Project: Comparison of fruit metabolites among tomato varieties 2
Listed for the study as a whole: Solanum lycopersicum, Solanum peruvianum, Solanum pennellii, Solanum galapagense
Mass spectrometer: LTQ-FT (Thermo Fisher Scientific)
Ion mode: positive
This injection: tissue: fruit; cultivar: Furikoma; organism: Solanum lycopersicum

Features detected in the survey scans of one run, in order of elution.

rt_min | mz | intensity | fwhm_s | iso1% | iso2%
11.84 | 132.102 | 3.1e4 | 11 | - | -
11.87 | 378.026 | 1.1e4 | 13 | - | -
11.87 | 376.028 | 9.8e3 | 9 | - | -
11.90 | 380.041 | 6.2e3 | 22 | - | -
11.99 | 207.159 | 8.3e3 | 15 | - | -
12.02 | 610.273 | 2.3e4 | 15 | - | -
12.02 | 308.000 | 1.1e4 | 40 | - | -
12.02 | 470.356 | 7.0e3 | 9 | - | -
12.05 | 362.086 | 1.9e4 | 7 | - | -
12.05 | 818.411 | 1.5e4 | 111 | - | -
12.08 | 382.029 | 1.0e4 | 11 | - | -
12.08 | 612.207 | 1.0e4 | 27 | - | -
12.08 | 252.217 | 9.5e3 | 17 | - | -
12.11 | 268.061 | 8.7e3 | 26 | - | -
12.13 | 142.097 | 1.2e4 | 17 | - | -
12.13 | 143.118 | 8.9e3 | 27 | - | -
12.16 | 173.128 | 3.2e4 | 6 | - | -
12.16 | 625.274 | 6.6e3 | 13 | - | -
12.21 | 132.102 | 1.6e4 | 6 | - | -
12.27 | 173.129 | 2.9e4 | 7 | - | -
12.27 | 810.874 | 1.1e4 | 93 | - | -
12.30 | 812.417 | 1.1e4 | 15 | - | -
12.30 | 612.207 | 9.2e3 | 72 | - | -
12.35 | 142.097 | 1.3e4 | 14 | - | -
12.35 | 195.088 | 9.6e3 | 14 | - | -
12.39 | 236.184 | 3.0e4 | 12 | - | -
12.39 | 381.035 | 1.4e4 | 19 | - | -
12.41 | 284.092 | 1.2e4 | 5 | - | -
12.41 | 810.933 | 9.7e3 | 11 | - | -
12.47 | 285.096 | 2.1e4 | 7 | - | -
12.47 | 143.118 | 8.2e3 | 9 | - | -
12.50 | 610.211 | 1.0e4 | 154 | - | -
12.53 | 381.035 | 1.1e4 | 7 | - | -
12.59 | 590.230 | 2.9e4 | 8 | - | -
12.59 | 198.185 | 1.4e4 | 28 | - | -
12.59 | 469.347 | 5.7e3 | 33 | - | -
12.63 | 469.353 | 2.5e4 | 13 | - | -
12.63 | 540.938 | 7.2e3 | 20 | - | -
12.63 | 810.446 | 5.1e3 | 8 | 90 | -
12.66 | 309.998 | 1.0e4 | 38 | - | -
12.66 | 551.852 | 7.1e3 | 18 | - | -
12.73 | 380.028 | 1.3e4 | 46 | - | -
12.73 | 207.159 | 1.1e4 | 34 | - | -
12.73 | 1101.661 | 7.5e3 | 94 | - | -
12.76 | 143.118 | 1.1e4 | 16 | - | -
12.76 | 415.198 | 5.4e3 | 12 | - | -
12.79 | 249.206 | 3.6e4 | 47 | - | -
12.79 | 545.944 | 8.5e3 | 8 | - | -
12.79 | 173.128 | 3.9e3 | 20 | - | -
12.79 | 1118.684 | 2.9e3 | 10 | - | -
12.83 | 381.035 | 1.6e4 | 84 | - | -
12.83 | 834.406 | 6.7e3 | 28 | - | -
12.83 | 1124.677 | 4.7e3 | 14 | - | -
12.86 | 207.159 | 1.1e4 | 8 | - | -
12.86 | 551.351 | 1.0e4 | 54 | - | -
12.86 | 377.046 | 4.0e3 | 22 | - | -
12.89 | 266.232 | 2.6e4 | 37 | - | -
12.89 | 142.097 | 1.7e4 | 35 | - | -
12.89 | 541.281 | 1.6e4 | 63 | - | -
12.89 | 391.284 | 1.1e4 | 49 | - | -
12.89 | 610.302 | 5.1e3 | 32 | - | -
12.93 | 268.061 | 1.1e4 | 12 | - | -
12.96 | 239.212 | 8.9e3 | 42 | - | -
13.03 | 236.184 | 3.4e4 | 34 | - | -
13.03 | 224.186 | 1.0e4 | 63 | - | -
13.03 | 252.217 | 1.0e4 | 66 | - | -
13.03 | 609.310 | 4.7e3 | 54 | - | -
13.06 | 195.088 | 1.4e4 | 32 | - | -
13.06 | 207.159 | 1.3e4 | 10 | - | -
13.06 | 274.007 | 5.9e3 | 37 | - | -
13.10 | 469.354 | 2.5e4 | 30 | - | -
13.10 | 309.997 | 1.1e4 | 16 | - | -
13.10 | 546.277 | 6.0e3 | 22 | - | -
13.10 | 1147.756 | 5.3e3 | 30 | - | -
13.10 | 377.046 | 5.0e3 | 60 | - | -
13.13 | 249.206 | 3.5e4 | 18 | - | -
13.13 | 324.207 | 1.3e4 | 26 | - | -
13.13 | 268.061 | 1.3e4 | 30 | - | -
13.13 | 553.596 | 5.6e3 | 40 | - | -
13.13 | 541.617 | 3.9e3 | 12 | - | -
13.16 | 819.414 | 7.4e3 | 16 | - | -
13.20 | 811.918 | 2.8e4 | 238 | - | -
13.23 | 143.118 | 9.9e3 | 20 | - | -
13.26 | 198.185 | 1.5e4 | 60 | - | -
13.26 | 309.997 | 8.3e3 | 8 | - | -
13.26 | 199.029 | 6.1e3 | 10 | - | -
13.26 | 379.043 | 4.7e3 | 18 | - | -
13.30 | 1495.773 | 6.3e3 | 12 | - | -
13.30 | 810.949 | 4.0e3 | 22 | - | -
13.33 | 469.347 | 5.9e3 | 22 | - | -
13.33 | 171.076 | 4.2e3 | 28 | - | -
13.33 | 266.229 | 3.6e3 | 14 | - | -
13.36 | 540.938 | 5.9e3 | 54 | - | -
13.40 | 207.159 | 9.9e3 | 18 | - | -
13.43 | 235.182 | 2.0e4 | 8 | - | -
13.43 | 551.853 | 1.0e4 | 64 | - | -
13.43 | 143.118 | 9.3e3 | 23 | - | -
13.46 | 249.206 | 3.6e4 | 27 | - | -
13.46 | 252.217 | 1.1e4 | 42 | - | -
13.46 | 834.406 | 6.9e3 | 14 | - | -
13.46 | 279.159 | 5.1e3 | 24 | - | -
13.50 | 609.240 | 5.6e3 | 91 | - | -
13.53 | 224.186 | 9.9e3 | 15 | - | -
13.53 | 811.378 | 4.7e3 | 35 | - | -
13.53 | 378.046 | 4.4e3 | 40 | - | -
13.59 | 324.207 | 1.4e4 | 90 | - | -
13.59 | 250.209 | 7.6e3 | 42 | - | -
13.59 | 267.236 | 6.0e3 | 46 | - | -
13.62 | 207.159 | 1.1e4 | 60 | - | -
13.62 | 298.115 | 9.3e3 | 8 | - | -
13.62 | 176.013 | 5.8e3 | 17 | - | -
13.65 | 610.273 | 2.7e4 | 108 | - | -
13.72 | 249.206 | 3.3e4 | 46 | - | -
13.72 | 541.281 | 1.4e4 | 21 | - | -
13.72 | 378.042 | 8.4e3 | 38 | - | -
13.72 | 469.347 | 5.3e3 | 14 | - | -
13.75 | 391.284 | 1.1e4 | 41 | - | -
13.75 | 143.118 | 1.1e4 | 24 | - | -
13.75 | 415.197 | 6.4e3 | 54 | - | -
13.75 | 1102.664 | 5.5e3 | 24 | - | -
13.79 | 198.185 | 1.6e4 | 24 | - | -
13.82 | 810.398 | 3.5e4 | 34 | - | -
13.82 | 810.948 | 5.7e3 | 24 | - | -
13.85 | 224.185 | 1.0e4 | 12 | - | -
13.85 | 551.351 | 9.0e3 | 22 | - | -
13.85 | 553.261 | 6.8e3 | 22 | - | -
13.85 | 287.222 | 6.2e3 | 22 | - | -
13.85 | 834.406 | 6.1e3 | 28 | - | -
13.89 | 1139.649 | 6.2e3 | 14 | - | -
13.89 | 295.267 | 3.9e3 | 12 | - | -
13.92 | 142.099 | 3.6e3 | 18 | - | -
13.92 | 195.084 | 3.2e3 | 10 | - | -
13.96 | 541.280 | 1.4e4 | 16 | - | -
13.96 | 195.088 | 1.2e4 | 46 | - | -
13.96 | 382.029 | 1.2e4 | 128 | - | -
13.96 | 199.029 | 8.1e3 | 32 | - | -
14.02 | 266.232 | 2.7e4 | 92 | - | -
14.02 | 236.114 | 4.6e3 | 10 | - | -
14.02 | 377.035 | 3.8e3 | 12 | - | -
14.06 | 1146.753 | 1.1e4 | 22 | 54 | -
14.06 | 1123.674 | 8.6e3 | 16 | - | -
14.06 | 224.186 | 7.6e3 | 18 | - | -
14.06 | 625.275 | 7.2e3 | 10 | - | -
14.09 | 239.212 | 8.9e3 | 16 | - | -
14.09 | 378.046 | 4.5e3 | 24 | - | -
14.19 | 810.875 | 1.2e4 | 86 | - | -
14.22 | 378.024 | 7.9e3 | 29 | - | -
14.25 | 372.237 | 2.2e4 | 5 | - | -
14.25 | 208.110 | 9.5e3 | 7 | - | -
14.25 | 166.088 | 8.0e3 | 7 | - | -
14.28 | 810.374 | 1.6e4 | 399 | - | -
14.28 | 810.946 | 7.6e3 | 16 | - | -
14.37 | 249.206 | 3.0e4 | 7 | - | -
14.43 | 308.001 | 1.1e4 | 150 | - | -
14.43 | 609.238 | 3.5e3 | 17 | - | -
14.46 | 381.035 | 1.8e4 | 42 | - | -
14.46 | 541.280 | 1.4e4 | 38 | - | -
14.46 | 199.029 | 9.5e3 | 15 | - | -
14.46 | 1101.727 | 5.1e3 | 16 | - | -
14.49 | 607.264 | 6.6e3 | 69 | - | -
14.53 | 249.206 | 3.4e4 | 10 | 16 | -
14.53 | 198.185 | 1.5e4 | 16 | - | -
14.53 | 1118.685 | 5.5e3 | 14 | - | -
14.56 | 199.029 | 6.6e3 | 12 | - | -
14.59 | 142.097 | 2.9e4 | 52 | - | -
14.66 | 249.206 | 3.1e4 | 22 | - | -
14.66 | 252.217 | 1.1e4 | 20 | - | -
14.66 | 391.284 | 1.1e4 | 34 | - | -
14.66 | 469.347 | 4.3e3 | 14 | - | -
14.69 | 551.853 | 5.5e3 | 38 | - | -
14.69 | 834.909 | 4.9e3 | 26 | - | -
14.79 | 252.217 | 1.1e4 | 17 | - | -
14.79 | 382.029 | 1.1e4 | 12 | - | -
14.79 | 217.040 | 7.9e3 | 59 | - | -
14.79 | 1147.756 | 6.3e3 | 20 | - | -
14.83 | 198.185 | 1.6e4 | 21 | - | -
14.86 | 1120.726 | 6.4e3 | 26 | - | -
14.86 | 279.159 | 5.4e3 | 17 | - | -
14.86 | 1102.629 | 5.2e3 | 12 | - | -
14.90 | 308.000 | 1.3e4 | 20 | - | -
14.90 | 224.186 | 1.3e4 | 45 | - | -
14.90 | 551.351 | 8.4e3 | 10 | - | -
14.90 | 380.039 | 6.0e3 | 38 | - | -
14.90 | 625.275 | 5.9e3 | 25 | - | -
14.93 | 470.356 | 8.5e3 | 61 | - | -
14.93 | 376.050 | 3.0e3 | 20 | - | -
14.97 | 199.029 | 9.5e3 | 23 | - | -
15.00 | 142.097 | 3.1e4 | 22 | - | -
15.03 | 249.206 | 3.0e4 | 21 | - | -
15.03 | 469.347 | 4.8e3 | 25 | - | -
15.07 | 195.088 | 9.4e3 | 21 | - | -
15.07 | 1147.756 | 7.7e3 | 10 | - | -
15.10 | 198.185 | 1.7e4 | 14 | - | -
15.10 | 545.943 | 6.7e3 | 27 | - | -
15.10 | 541.613 | 4.4e3 | 16 | - | -
15.10 | 810.948 | 4.3e3 | 51 | - | -
15.13 | 266.232 | 2.9e4 | 33 | - | -
15.13 | 199.029 | 9.6e3 | 10 | - | -
15.17 | 822.302 | 1.4e4 | 8 | - | -
15.20 | 381.035 | 1.8e4 | 70 | - | -
